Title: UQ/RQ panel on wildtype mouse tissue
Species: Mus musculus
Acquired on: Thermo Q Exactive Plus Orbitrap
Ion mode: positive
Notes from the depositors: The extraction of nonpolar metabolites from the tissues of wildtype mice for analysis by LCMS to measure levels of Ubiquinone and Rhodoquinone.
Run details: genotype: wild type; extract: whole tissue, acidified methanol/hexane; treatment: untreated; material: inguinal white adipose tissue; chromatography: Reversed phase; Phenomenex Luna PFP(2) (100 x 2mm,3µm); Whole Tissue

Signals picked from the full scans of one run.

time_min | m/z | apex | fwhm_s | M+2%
4.74 | 813.6 | 9.9e4 | 6 | -
4.74 | 814.6 | 8.6e4 | 7 | -
4.74 | 808.7 | 6.7e4 | 5 | -
4.75 | 787.6 | 1.6e5 | 6 | -
4.75 | 782.6 | 1.1e5 | 6 | -
4.76 | 728.6 | 1.3e5 | 4 | -
4.76 | 702.5 | 8.5e4 | 2 | -
4.76 | 632.6 | 6.3e4 | 6 | -
4.76 | 690.6 | 5.7e4 | 5 | -
4.76 | 874.7 | 5.1e4 | 12 | -
4.77 | 730.6 | 8.0e4 | 4 | -
4.77 | 612.6 | 5.2e4 | 2 | -
4.77 | 749.5 | 4.9e4 | 4 | 23
4.77 | 637.0 | 4.8e4 | 4 | -
4.77 | 873.7 | 4.8e4 | 16 | -
4.78 | 861.6 | 1.2e5 | 9 | -
4.78 | 657.5 | 9.7e4 | 4 | -
4.78 | 829.7 | 9.6e4 | 4 | -
4.78 | 830.7 | 8.7e4 | 8 | -
4.78 | 835.6 | 8.6e4 | 5 | -
4.78 | 673.5 | 8.1e4 | 5 | -
4.78 | 604.5 | 8.1e4 | 2 | -
4.78 | 828.7 | 7.3e4 | 7 | -
4.78 | 965.7 | 6.8e4 | 5 | -
4.78 | 924.7 | 6.3e4 | 28 | -
4.78 | 809.6 | 6.0e4 | 7 | -
4.78 | 615.6 | 5.6e4 | 10 | -
4.78 | 658.5 | 5.6e4 | 6 | -
4.78 | 847.7 | 5.4e4 | 7 | -
4.78 | 684.5 | 5.4e4 | 3 | -
4.78 | 825.6 | 4.9e4 | 5 | -
4.78 | 821.7 | 4.9e4 | 5 | -
4.78 | 801.6 | 4.8e4 | 9 | -
4.79 | 704.6 | 5.5e5 | 3 | 16
4.79 | 855.7 | 2.8e5 | 4 | -
4.79 | 725.5 | 2.6e5 | 3 | -
4.79 | 628.6 | 2.6e5 | 3 | -
4.79 | 678.6 | 2.1e5 | 4 | -
4.79 | 850.7 | 1.4e5 | 8 | -
4.79 | 683.5 | 1.4e5 | 3 | -
4.79 | 876.7 | 1.3e5 | 9 | -
4.79 | 699.5 | 1.2e5 | 2 | -
4.79 | 652.6 | 8.5e4 | 4 | -
4.79 | 960.8 | 7.2e4 | 7 | -
4.79 | 687.6 | 6.9e4 | 4 | -
4.79 | 610.6 | 5.9e4 | 5 | -
4.80 | 646.6 | 2.7e5 | 4 | 15
4.80 | 806.7 | 6.1e4 | 19 | -
4.80 | 797.7 | 5.2e4 | 8 | -
4.81 | 646.6 | 2.0e5 | 3 | 20
4.81 | 930.8 | 9.6e4 | 5 | -
4.81 | 699.5 | 8.7e4 | 4 | -
4.81 | 612.6 | 6.0e4 | 3 | -
4.82 | 875.7 | 9.3e4 | 7 | -
4.82 | 764.6 | 5.8e4 | 3 | -
4.83 | 680.5 | 2.3e5 | 3 | -
4.84 | 620.6 | 5.5e4 | 5 | -
4.85 | 663.5 | 7.1e5 | 4 | -
4.85 | 858.7 | 1.9e5 | 8 | -
4.85 | 849.7 | 1.5e5 | 6 | -
4.85 | 790.7 | 1.5e5 | 4 | 24
4.85 | 795.6 | 1.2e5 | 4 | -
4.85 | 764.6 | 1.2e5 | 3 | 24
4.85 | 823.7 | 1.1e5 | 7 | -
4.85 | 769.6 | 1.1e5 | 4 | -
4.85 | 811.6 | 7.6e4 | 8 | -
4.85 | 785.6 | 7.5e4 | 4 | -
4.85 | 860.7 | 5.2e4 | 8 | -
4.86 | 879.6 | 1.1e5 | 12 | -
4.86 | 864.7 | 1.0e5 | 8 | -
4.86 | 612.6 | 6.0e4 | 3 | -
4.87 | 902.7 | 7.9e4 | 16 | -
4.90 | 610.6 | 1.5e5 | 6 | -
4.90 | 602.6 | 5.2e4 | 13 | -
4.91 | 998.3 | 7.3e4 | 4 | -
4.91 | 753.5 | 5.9e4 | 3 | -
4.92 | 732.6 | 1.1e5 | 3 | 23
4.92 | 711.6 | 9.2e4 | 2 | -
4.92 | 660.6 | 7.3e4 | 5 | 11
4.92 | 607.5 | 6.0e4 | 3 | -
4.93 | 906.8 | 8.3e4 | 3 | -
4.94 | 611.2 | 2.5e5 | 2 | -
4.94 | 616.6 | 7.8e4 | 3 | -
4.94 | 804.7 | 4.7e4 | 15 | -
4.95 | 706.6 | 3.0e5 | 4 | 20
4.95 | 727.5 | 2.7e5 | 3 | 22
4.95 | 712.6 | 9.1e4 | 4 | 9
4.95 | 612.6 | 6.1e4 | 5 | -
4.96 | 917.7 | 6.4e5 | 5 | -
4.96 | 877.7 | 3.8e5 | 5 | -
4.96 | 663.5 | 3.4e5 | 18 | -
4.96 | 680.6 | 3.3e5 | 3 | 13
4.96 | 701.5 | 2.7e5 | 4 | 21
4.96 | 839.7 | 2.7e5 | 10 | -
4.96 | 685.5 | 2.2e5 | 3 | 16
4.96 | 837.7 | 1.4e5 | 7 | -
4.96 | 647.5 | 1.2e5 | 4 | 29
4.96 | 601.5 | 1.2e5 | 7 | -
4.96 | 813.7 | 1.1e5 | 7 | -
4.96 | 634.6 | 7.7e4 | 4 | 18
4.96 | 750.4 | 7.4e4 | 4 | -
4.96 | 675.5 | 5.9e4 | 4 | -
4.97 | 611.2 | 1.9e6 | 2 | -
4.97 | 891.7 | 7.9e5 | 7 | -
4.97 | 937.7 | 6.5e5 | 4 | -
4.97 | 886.7 | 6.2e5 | 7 | -
4.97 | 865.7 | 5.6e5 | 9 | -
4.97 | 907.7 | 4.6e5 | 8 | -
4.97 | 851.7 | 4.1e5 | 7 | -
4.97 | 860.7 | 4.1e5 | 5 | -
4.97 | 933.7 | 3.4e5 | 8 | -
4.97 | 881.7 | 3.2e5 | 10 | -
4.97 | 603.5 | 2.9e5 | 14 | 13
4.97 | 631.1 | 2.6e5 | 2 | -
4.97 | 825.7 | 2.4e5 | 9 | -
4.97 | 834.7 | 2.0e5 | 10 | -
4.97 | 855.6 | 1.5e5 | 10 | -
4.97 | 633.1 | 1.3e5 | 2 | 19
4.97 | 859.7 | 1.1e5 | 22 | -
4.97 | 832.7 | 1.1e5 | 18 | -
4.97 | 929.7 | 9.7e4 | 8 | -
4.97 | 808.7 | 7.6e4 | 9 | -
4.97 | 799.7 | 7.1e4 | 9 | -
4.97 | 829.6 | 6.4e4 | 8 | -
4.97 | 831.7 | 6.1e4 | 6 | -
4.97 | 903.7 | 5.7e4 | 13 | -
4.98 | 610.2 | 3.3e6 | 2 | 21
4.98 | 612.2 | 1.5e6 | 4 | 17
4.98 | 912.8 | 7.3e5 | 6 | -
4.98 | 906.8 | 2.1e5 | 4 | -
4.98 | 932.8 | 1.8e5 | 3 | -
4.98 | 927.7 | 1.7e5 | 8 | -
4.98 | 953.7 | 1.4e5 | 4 | -
4.98 | 611.6 | 9.4e4 | 7 | -
4.98 | 638.7 | 5.3e4 | 6 | -
5.00 | 610.2 | 2.5e6 | 4 | -
5.00 | 611.2 | 1.4e6 | 3 | -
5.00 | 613.2 | 4.4e5 | 4 | 17
5.00 | 771.6 | 7.1e4 | 4 | -
5.00 | 621.5 | 5.8e4 | 4 | -
5.01 | 905.7 | 1.5e5 | 17 | -
5.01 | 916.7 | 1.3e5 | 17 | -
5.01 | 957.7 | 8.3e4 | 17 | -
5.01 | 797.6 | 8.1e4 | 8 | -
5.02 | 874.8 | 9.5e4 | 10 | -
5.02 | 959.7 | 8.6e4 | 28 | -
5.02 | 900.8 | 8.2e4 | 10 | -
5.02 | 787.6 | 7.0e4 | 4 | -
5.02 | 612.6 | 6.7e4 | 8 | -
5.02 | 792.7 | 6.6e4 | 6 | -
5.02 | 848.7 | 5.9e4 | 14 | -
5.02 | 766.6 | 5.4e4 | 5 | 28
5.03 | 835.7 | 7.1e4 | 4 | -
5.03 | 952.7 | 5.4e4 | 7 | -
5.03 | 903.7 | 5.4e4 | 9 | -
5.04 | 648.6 | 2.3e5 | 7 | 12
5.04 | 630.6 | 1.7e5 | 6 | -
5.04 | 904.8 | 1.3e5 | 7 | -
5.04 | 930.8 | 1.1e5 | 7 | -
5.04 | 962.8 | 5.8e4 | 20 | -
5.04 | 964.8 | 4.7e4 | 13 | -
5.06 | 680.5 | 9.6e4 | 4 | -
5.06 | 638.7 | 5.6e4 | 4 | -
5.07 | 862.8 | 4.6e5 | 3 | -
5.07 | 610.6 | 1.9e5 | 5 | -
5.09 | 632.6 | 1.5e5 | 4 | -
5.09 | 622.6 | 7.7e4 | 2 | 14
5.09 | 600.5 | 5.6e4 | 8 | -
5.10 | 961.7 | 6.5e4 | 15 | -
5.10 | 846.7 | 5.3e4 | 12 | -
5.11 | 622.6 | 9.0e4 | 3 | 12
5.11 | 755.6 | 7.3e4 | 4 | -
5.11 | 606.6 | 6.9e4 | 2 | -
5.11 | 600.5 | 5.9e4 | 4 | -
5.11 | 734.6 | 5.5e4 | 4 | -
5.11 | 873.8 | 4.8e4 | 9 | -
5.12 | 862.8 | 5.9e5 | 9 | -
5.12 | 841.7 | 2.8e5 | 14 | -
5.12 | 836.7 | 2.4e5 | 7 | -
5.12 | 916.8 | 1.5e5 | 4 | -
5.12 | 815.7 | 7.1e4 | 12 | -
5.12 | 713.6 | 5.6e4 | 7 | -
5.12 | 810.7 | 4.7e4 | 12 | -
5.13 | 867.7 | 7.5e5 | 7 | -
5.13 | 884.7 | 2.8e5 | 18 | -
5.13 | 857.7 | 1.6e5 | 14 | -
5.14 | 931.7 | 1.4e5 | 17 | -
5.14 | 729.5 | 8.5e4 | 7 | -
5.14 | 680.5 | 8.3e4 | 5 | -
5.14 | 708.6 | 7.1e4 | 6 | 23
5.15 | 879.8 | 4.6e5 | 7 | -
5.16 | 827.7 | 2.5e5 | 9 | 19
5.16 | 601.5 | 1.1e5 | 9 | -
5.17 | 853.7 | 6.9e5 | 6 | -
5.17 | 703.5 | 7.5e4 | 4 | 30
5.17 | 682.6 | 7.2e4 | 4 | -
5.17 | 687.6 | 6.8e4 | 4 | -
5.18 | 893.7 | 1.4e6 | 9 | -
5.18 | 888.8 | 9.1e5 | 10 | -
5.18 | 919.7 | 9.0e5 | 8 | -
5.18 | 909.7 | 8.5e5 | 11 | -
5.18 | 914.8 | 6.8e5 | 9 | -
5.18 | 891.7 | 5.2e5 | 8 | -
5.18 | 935.7 | 4.9e5 | 11 | -
5.18 | 868.7 | 4.4e5 | 12 | -
5.18 | 836.7 | 2.1e5 | 4 | -
5.19 | 913.8 | 5.1e5 | 6 | -
5.19 | 883.7 | 4.8e5 | 13 | -
5.19 | 917.7 | 4.4e5 | 7 | -
5.19 | 940.8 | 2.4e5 | 7 | -
5.19 | 861.7 | 1.6e5 | 9 | -
5.19 | 834.7 | 1.4e5 | 7 | -
5.19 | 955.7 | 8.0e4 | 8 | -
5.19 | 845.7 | 6.3e4 | 12 | -
5.19 | 617.5 | 5.4e4 | 4 | -
5.23 | 876.8 | 2.0e5 | 5 | -
5.23 | 902.8 | 1.7e5 | 5 | -
5.23 | 636.6 | 5.5e4 | 2 | -
5.24 | 943.7 | 1.5e5 | 9 | -
5.24 | 942.8 | 1.2e5 | 8 | -
5.24 | 850.8 | 9.6e4 | 7 | -
5.24 | 932.8 | 6.4e4 | 6 | -
5.25 | 663.5 | 2.3e5 | 6 | -
5.25 | 963.7 | 1.2e5 | 4 | -
5.25 | 906.8 | 7.3e4 | 7 | -
5.26 | 601.5 | 2.1e5 | 4 | -
5.27 | 895.7 | 1.0e6 | 3 | -
5.27 | 636.6 | 6.9e4 | 4 | -
5.27 | 620.6 | 5.5e4 | 4 | -
5.29 | 686.3 | 2.3e5 | 2 | -
5.29 | 856.7 | 1.4e5 | 6 | -
5.29 | 602.5 | 1.2e5 | 6 | -
5.29 | 875.8 | 5.2e4 | 9 | -
5.29 | 809.6 | 4.7e4 | 5 | -
5.30 | 911.7 | 9.0e5 | 6 | -
5.30 | 885.7 | 5.9e5 | 12 | -
5.30 | 688.2 | 1.1e5 | 2 | -
5.31 | 869.7 | 1.1e6 | 11 | -
5.31 | 864.8 | 7.9e5 | 8 | 22
5.31 | 838.8 | 2.0e5 | 7 | -
5.31 | 829.7 | 1.5e5 | 12 | 19
5.31 | 705.1 | 1.2e5 | 2 | -
5.31 | 847.7 | 1.1e5 | 6 | -
5.32 | 843.7 | 3.1e5 | 9 | -
5.32 | 638.7 | 5.1e4 | 2 | -
5.33 | 685.2 | 1.1e6 | 4 | -
5.33 | 686.2 | 8.3e5 | 4 | 20
5.33 | 859.7 | 1.4e5 | 9 | -
5.33 | 706.1 | 1.2e5 | 4 | -
5.33 | 600.5 | 5.1e4 | 8 | -
5.34 | 684.2 | 1.5e6 | 3 | -
5.34 | 921.8 | 1.1e6 | 10 | -
5.34 | 916.8 | 6.3e5 | 10 | -
5.34 | 937.7 | 6.2e5 | 11 | -
5.34 | 912.7 | 6.1e5 | 14 | -
5.34 | 881.7 | 3.4e5 | 16 | -
5.34 | 615.6 | 3.1e5 | 10 | -
5.34 | 601.5 | 3.0e5 | 6 | -
5.35 | 895.7 | 1.8e6 | 10 | -
5.35 | 890.8 | 1.1e6 | 11 | -
5.35 | 855.8 | 4.7e5 | 10 | 20
5.35 | 806.7 | 5.1e4 | 4 | -
5.35 | 832.7 | 5.1e4 | 7 | -
5.37 | 917.8 | 3.7e5 | 9 | -
5.37 | 685.4 | 1.5e5 | 43 | -
5.37 | 702.4 | 9.3e4 | 31 | -
5.37 | 612.6 | 6.7e4 | 9 | -
5.37 | 631.6 | 5.8e4 | 9 | -
5.37 | 665.5 | 4.8e4 | 10 | -
5.39 | 628.4 | 8.9e4 | 5 | -
5.41 | 867.7 | 6.0e5 | 9 | -
5.41 | 862.8 | 3.5e5 | 8 | -
5.41 | 650.6 | 1.1e5 | 2 | -
5.41 | 836.7 | 8.5e4 | 4 | -
5.41 | 989.7 | 5.1e4 | 9 | -
5.42 | 914.8 | 3.4e5 | 7 | -
5.42 | 634.6 | 8.7e4 | 7 | 14
5.42 | 620.5 | 5.6e4 | 2 | -
5.44 | 919.7 | 7.7e5 | 7 | -
5.44 | 891.8 | 2.6e5 | 4 | -
5.44 | 680.5 | 7.5e4 | 4 | -
5.44 | 617.5 | 5.4e4 | 7 | -
5.45 | 893.7 | 1.0e6 | 9 | -
5.45 | 888.8 | 5.3e5 | 7 | -
5.46 | 910.7 | 3.3e5 | 10 | -
5.46 | 632.6 | 1.4e5 | 6 | -
5.46 | 699.6 | 7.0e4 | 5 | -
5.46 | 930.8 | 6.3e4 | 6 | -
5.46 | 721.6 | 4.9e4 | 4 | -
5.47 | 939.7 | 3.4e5 | 18 | -
5.47 | 883.7 | 3.0e5 | 12 | -
5.47 | 650.6 | 1.5e5 | 4 | 12
5.47 | 951.7 | 1.1e5 | 6 | -
5.47 | 612.6 | 6.7e4 | 18 | -
5.47 | 669.4 | 5.0e4 | 81 | -
5.49 | 965.7 | 2.6e5 | 5 | -
5.49 | 944.8 | 2.3e5 | 5 | -
5.49 | 949.7 | 1.3e5 | 6 | -
5.49 | 904.8 | 1.2e5 | 7 | -
5.50 | 878.8 | 1.0e5 | 12 | -
5.53 | 602.5 | 8.7e4 | 3 | -
5.53 | 857.7 | 8.1e4 | 11 | -
5.54 | 601.5 | 2.2e5 | 12 | -
5.55 | 603.5 | 1.9e5 | 10 | 12
5.55 | 876.8 | 8.1e4 | 8 | -
5.55 | 811.6 | 5.0e4 | 7 | -
5.56 | 816.7 | 5.7e4 | 6 | 24
5.57 | 877.8 | 7.8e4 | 7 | -
5.57 | 837.6 | 7.8e4 | 7 | -
5.57 | 851.7 | 5.4e4 | 9 | -
5.58 | 915.7 | 6.5e5 | 6 | -
5.58 | 899.7 | 4.2e5 | 9 | -
5.58 | 889.7 | 4.0e5 | 9 | -
5.58 | 863.6 | 1.8e5 | 9 | -
5.58 | 842.7 | 1.3e5 | 8 | -
5.59 | 847.7 | 8.4e4 | 6 | -
5.60 | 887.7 | 3.0e5 | 10 | -
5.61 | 871.7 | 5.9e5 | 10 | -
5.61 | 602.5 | 7.0e4 | 2 | -
5.61 | 834.7 | 5.2e4 | 3 | -
5.62 | 839.7 | 7.3e4 | 8 | -
5.63 | 702.4 | 5.8e4 | 5 | -
5.64 | 923.8 | 5.9e5 | 14 | -
5.64 | 883.8 | 8.5e4 | 4 | -
5.64 | 845.7 | 6.1e4 | 6 | -
5.65 | 892.8 | 4.5e5 | 11 | -
5.65 | 918.8 | 2.8e5 | 8 | -
5.65 | 866.8 | 2.7e5 | 9 | -
5.65 | 857.8 | 9.7e4 | 6 | 17
5.65 | 602.5 | 8.3e4 | 5 | -
5.65 | 834.7 | 5.1e4 | 2 | -
5.66 | 897.8 | 1.0e6 | 12 | -
5.66 | 914.7 | 2.8e5 | 12 | -
5.67 | 702.4 | 6.4e4 | 4 | -
5.69 | 916.8 | 1.7e5 | 8 | -
5.71 | 890.8 | 2.6e5 | 9 | -
5.71 | 865.8 | 6.4e4 | 6 | -
5.74 | 921.8 | 5.0e5 | 14 | -
5.74 | 864.8 | 1.2e5 | 7 | -
5.75 | 612.6 | 5.9e4 | 4 | -
5.76 | 915.7 | 3.7e5 | 5 | -
5.78 | 943.7 | 1.6e5 | 4 | -
5.79 | 612.6 | 6.6e4 | 6 | -
5.80 | 967.7 | 4.3e5 | 5 | -
5.80 | 946.8 | 2.2e5 | 6 | -
5.81 | 915.7 | 2.7e5 | 4 | -
5.81 | 951.7 | 2.4e5 | 6 | -
5.82 | 941.7 | 5.5e5 | 8 | -
5.82 | 925.7 | 3.1e5 | 12 | -
5.86 | 901.7 | 5.1e5 | 3 | -
5.86 | 875.7 | 4.3e5 | 3 | -
5.86 | 865.7 | 3.1e5 | 3 | -
5.87 | 603.5 | 1.2e5 | 14 | -
5.88 | 844.7 | 2.3e5 | 3 | -
5.88 | 853.7 | 5.6e4 | 4 | -
5.89 | 600.5 | 5.5e4 | 6 | -
5.90 | 612.6 | 5.6e4 | 2 | -
5.91 | 917.7 | 1.1e6 | 7 | -
5.91 | 891.7 | 8.1e5 | 11 | -
5.91 | 901.7 | 7.9e5 | 6 | 22
5.91 | 896.8 | 7.1e5 | 8 | -
5.91 | 875.7 | 5.5e5 | 4 | 22
5.91 | 870.8 | 5.0e5 | 10 | -
5.91 | 865.7 | 4.4e5 | 6 | -
5.91 | 849.7 | 2.9e5 | 9 | 19
5.91 | 844.7 | 2.5e5 | 4 | 21
5.91 | 760.2 | 1.6e5 | 2 | -
5.91 | 839.7 | 1.4e5 | 6 | -
5.91 | 823.7 | 1.1e5 | 6 | 17
5.91 | 818.7 | 9.2e4 | 5 | 21
5.91 | 879.8 | 7.4e4 | 7 | -
5.94 | 759.2 | 3.3e5 | 3 | -
5.94 | 813.6 | 5.1e4 | 9 | -
5.95 | 601.5 | 6.6e4 | 9 | -
5.96 | 853.7 | 6.6e4 | 8 | -
5.97 | 760.2 | 5.0e5 | 4 | 25
5.97 | 875.7 | 4.9e5 | 5 | -
5.98 | 758.2 | 8.0e5 | 7 | -
5.99 | 779.2 | 6.3e4 | 7 | -
6.02 | 686.4 | 5.0e4 | 6 | -
6.04 | 948.8 | 7.8e4 | 6 | -
6.05 | 601.5 | 4.7e4 | 9 | -
6.07 | 923.8 | 2.7e5 | 17 | -
6.07 | 641.6 | 5.1e4 | 5 | -
6.10 | 610.6 | 5.1e4 | 6 | -
6.10 | 666.6 | 4.7e4 | 8 | -
6.11 | 668.6 | 9.8e4 | 6 | -
6.12 | 906.7 | 7.8e4 | 12 | -
6.12 | 890.7 | 6.1e4 | 9 | -
6.13 | 640.6 | 1.4e5 | 9 | -
6.14 | 863.7 | 7.7e4 | 7 | -
6.14 | 880.7 | 6.9e4 | 8 | -
6.14 | 858.8 | 5.3e4 | 6 | -
6.14 | 680.5 | 5.2e4 | 3 | -
6.15 | 668.6 | 1.4e5 | 2 | -
6.15 | 853.7 | 5.2e4 | 7 | -
6.16 | 640.6 | 1.4e5 | 7 | 10
6.17 | 666.6 | 6.1e4 | 8 | -
6.18 | 610.6 | 6.3e4 | 9 | -
6.19 | 663.5 | 1.5e5 | 6 | -
